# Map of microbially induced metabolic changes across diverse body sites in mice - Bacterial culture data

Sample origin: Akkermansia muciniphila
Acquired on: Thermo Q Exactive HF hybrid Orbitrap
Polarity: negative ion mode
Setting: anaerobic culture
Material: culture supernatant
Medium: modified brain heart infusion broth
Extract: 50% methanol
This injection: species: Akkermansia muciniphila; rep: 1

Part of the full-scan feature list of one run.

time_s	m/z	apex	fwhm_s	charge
317	222.043	3.0e4	6	-
317	310.118	1.5e4	3	-
318	272.933	2.2e4	6	-
318	240.995	1.7e4	4	-
318	278.069	1.2e4	5	-
318	383.192	2.0e4	5	-
318	136.909	1.4e4	35	-
319	249.807	8.5e4	17	-
319	185.948	2.2e4	3	-
319	263.102	1.8e4	8	-
319	356.144	1.7e4	7	-
320	390.165	3.2e4	5	-
321	157.011	1.2e5	35	-
321	346.139	9.1e4	4	1
321	160.841	7.1e4	8	-
321	404.181	4.2e4	4	1
321	226.035	3.1e4	8	-
321	164.057	2.1e4	4	-
321	441.233	9.1e4	6	1
321	218.066	8.2e4	5	1
321	356.254	5.2e4	5	1
321	166.053	5.1e4	82	-
321	254.066	3.7e4	7	-
321	180.899	3.2e4	25	-
321	185.949	2.2e4	7	-
321	183.847	2.1e4	7	-
321	164.835	1.6e4	8	-
321	430.027	1.5e4	39	-
321	185.844	1.4e4	7	-
321	338.857	1.3e4	32	-
322	277.154	5.3e4	4	1
323	90.933	8.4e4	23	-
323	148.918	7.2e4	34	-
323	438.165	5.7e4	4	1
323	625.300	5.1e4	5	1
323	469.228	3.7e4	4	-
323	258.914	2.9e4	32	-
323	92.929	2.8e4	25	-
323	144.943	2.0e4	42	-
323	305.097	1.9e4	4	-
323	136.894	1.9e4	29	-
323	187.041	1.8e4	6	-
323	104.953	1.7e4	32	-
323	374.129	1.6e4	32	-
323	146.982	1.2e4	33	-
323	301.139	1.2e4	8	-
324	273.108	1.2e5	5	1
324	194.923	7.6e4	30	-
324	225.087	3.6e4	31	-
324	260.915	2.6e4	29	-
324	217.082	2.2e4	6	-
324	227.066	1.6e4	7	-
324	239.139	1.3e4	11	-
324	282.069	1.6e4	6	-
324	250.059	1.5e4	6	-
325	196.072	5.5e4	6	-
325	415.164	1.8e4	5	-
325	372.154	1.2e4	4	-
326	111.008	8.3e4	5	-
326	195.810	3.0e4	5	-
326	102.933	3.0e4	27	-
326	291.097	3.0e4	7	1
326	220.081	1.8e4	11	-
326	260.087	1.6e4	6	-
326	442.156	1.2e4	5	-
326	155.082	1.2e5	5	1
326	514.192	1.2e5	3	1
326	262.067	1.0e5	5	1
326	421.132	9.8e4	4	1
326	226.800	8.4e4	4	-
326	484.177	7.8e4	6	1
326	382.100	6.7e4	4	1
326	300.996	6.4e4	6	1
326	298.996	5.6e4	6	-
326	257.030	5.3e4	6	-
326	345.001	4.9e4	6	-
326	345.092	4.7e4	8	1
326	171.040	4.7e4	10	-
326	326.983	4.1e4	5	-
326	306.069	3.6e4	6	-
326	335.046	3.6e4	6	-
326	595.271	3.4e4	3	-
326	269.038	3.4e4	6	-
326	228.797	3.3e4	4	-
326	197.807	3.2e4	5	-
326	401.129	3.1e4	4	-
326	414.161	2.9e4	3	-
326	379.134	2.8e4	6	-
326	311.084	2.7e4	6	-
326	463.179	2.7e4	5	-
326	328.113	2.6e4	5	-
326	498.218	2.5e4	3	-
326	350.089	2.2e4	4	-
326	536.174	2.1e4	3	-
326	293.993	1.9e4	5	-
326	259.027	1.8e4	6	-
326	361.909	1.8e4	4	-
326	359.912	1.8e4	4	-
326	455.069	1.7e4	3	-
326	334.116	1.6e4	3	-
